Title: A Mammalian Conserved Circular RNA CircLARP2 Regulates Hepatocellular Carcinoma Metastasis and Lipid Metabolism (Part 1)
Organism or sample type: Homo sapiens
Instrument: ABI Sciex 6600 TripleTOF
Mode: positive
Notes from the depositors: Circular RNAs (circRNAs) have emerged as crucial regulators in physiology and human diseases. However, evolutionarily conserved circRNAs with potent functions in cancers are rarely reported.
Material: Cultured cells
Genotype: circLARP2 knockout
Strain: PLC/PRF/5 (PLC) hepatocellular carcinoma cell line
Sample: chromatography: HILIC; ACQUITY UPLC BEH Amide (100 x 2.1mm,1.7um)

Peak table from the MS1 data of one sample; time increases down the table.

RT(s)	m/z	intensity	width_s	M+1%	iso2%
474	690.5046	3.0e6	11	-	-
474	492.4763	2.3e6	7	-	-
474	541.5654	2.2e6	10	42	-
474	816.5815	1.8e6	7	55	-
475	856.5735	3.9e6	9	53	-
475	834.5912	3.3e6	8	56	-
475	641.4129	2.2e6	7	-	-
475	830.4443	1.7e6	8	79	-
476	716.4608	8.9e6	8	52	15
476	768.4741	8.6e6	8	44	-
476	1356.0033	5.0e6	6	73	37
476	762.4568	3.2e6	7	37	-
476	758.4453	1.8e6	5	-	-
477	1377.9839	4.3e6	6	78	45
477	311.2570	1.8e6	28	-	-
478	750.5627	5.7e6	8	36	-
479	791.5259	4.8e6	8	-	-
479	824.5774	4.4e6	8	48	22
480	649.5175	7.4e6	8	48	-
480	766.5363	6.0e6	8	52	-
480	1379.0592	5.1e6	6	79	-
480	1401.0381	5.0e6	6	72	39
480	1482.0486	2.0e6	4	-	-
481	826.5339	1.1e7	10	57	21
481	854.5671	7.5e6	8	57	-
481	1527.0826	2.0e6	5	92	-
482	739.5127	1.3e7	9	42	22
482	1424.0904	1.1e7	6	100	39
482	1402.1173	7.6e6	5	96	-
482	748.5467	6.7e6	8	55	-
482	664.4662	6.3e6	8	53	-
482	1073.8140	3.1e6	4	87	-
482	683.5466	2.9e6	8	43	-
482	853.4954	2.0e6	8	-	-
482	1506.1068	1.8e6	4	-	-
482	792.5281	1.8e6	6	-	-
483	1358.8140	2.8e6	6	-	-
483	721.0322	2.4e6	6	-	-
484	1427.0515	8.3e6	7	100	40
484	1405.0722	7.4e6	7	100	39
